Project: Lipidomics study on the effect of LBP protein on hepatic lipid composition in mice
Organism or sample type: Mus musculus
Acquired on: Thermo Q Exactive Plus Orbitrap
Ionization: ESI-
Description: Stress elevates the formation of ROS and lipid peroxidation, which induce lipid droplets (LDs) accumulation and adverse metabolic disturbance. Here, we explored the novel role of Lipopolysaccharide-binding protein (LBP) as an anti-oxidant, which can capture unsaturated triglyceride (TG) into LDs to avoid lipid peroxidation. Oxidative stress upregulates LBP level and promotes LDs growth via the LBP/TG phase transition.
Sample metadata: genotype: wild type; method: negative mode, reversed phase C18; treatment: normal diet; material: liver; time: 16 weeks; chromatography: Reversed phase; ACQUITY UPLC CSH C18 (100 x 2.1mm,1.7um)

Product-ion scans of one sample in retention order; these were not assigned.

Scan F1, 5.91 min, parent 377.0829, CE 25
104.952/58, 172.938/59, 174.954/40, 240.865/35, 240.926/100

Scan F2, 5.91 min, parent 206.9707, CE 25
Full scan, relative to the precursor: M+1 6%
118.991/14, 161.044/6, 162.981/100, 206.971/45

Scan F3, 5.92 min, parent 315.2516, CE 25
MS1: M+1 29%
112.984/4, 178.896/3, 178.919/2, 178.952/3, 197.215/1
226.876/5, 246.882/2, 246.944/2, 287.220/3, 315.251/100

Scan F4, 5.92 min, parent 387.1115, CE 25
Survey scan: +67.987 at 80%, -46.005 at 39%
138.905/53, 174.955/48, 182.895/100, 182.954/57, 221.820/38
250.896/42, 296.106/33

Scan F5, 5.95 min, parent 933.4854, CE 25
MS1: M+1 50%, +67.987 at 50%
77.039/8, 108.904/7, 110.003/9, 200.773/8, 283.241/39
327.230/100, 865.494/33

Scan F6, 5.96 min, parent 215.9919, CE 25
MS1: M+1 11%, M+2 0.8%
144.007/2, 215.991/100

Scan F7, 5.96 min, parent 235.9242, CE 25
78.665/6, 87.923/16, 103.918/64, 123.944/10, 146.936/16
151.024/10, 162.284/6, 168.026/100, 190.926/17, 191.915/6
223.851/6, 231.253/8

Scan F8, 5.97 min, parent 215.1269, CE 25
214.959/1, 215.008/100, 215.047/1, 215.057/1, 215.126/1

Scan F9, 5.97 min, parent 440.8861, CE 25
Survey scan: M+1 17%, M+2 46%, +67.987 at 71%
109.962/6, 112.138/7, 158.976/12, 174.954/99, 296.709/6
304.912/100

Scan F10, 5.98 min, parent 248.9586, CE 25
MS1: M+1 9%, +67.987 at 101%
112.984/100, 180.910/38

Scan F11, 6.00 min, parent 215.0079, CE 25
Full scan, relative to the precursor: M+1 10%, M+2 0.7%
214.969/1, 215.008/100, 215.047/1, 215.057/1, 215.125/1

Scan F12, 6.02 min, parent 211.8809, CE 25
126.903/100, 154.061/5, 211.881/20
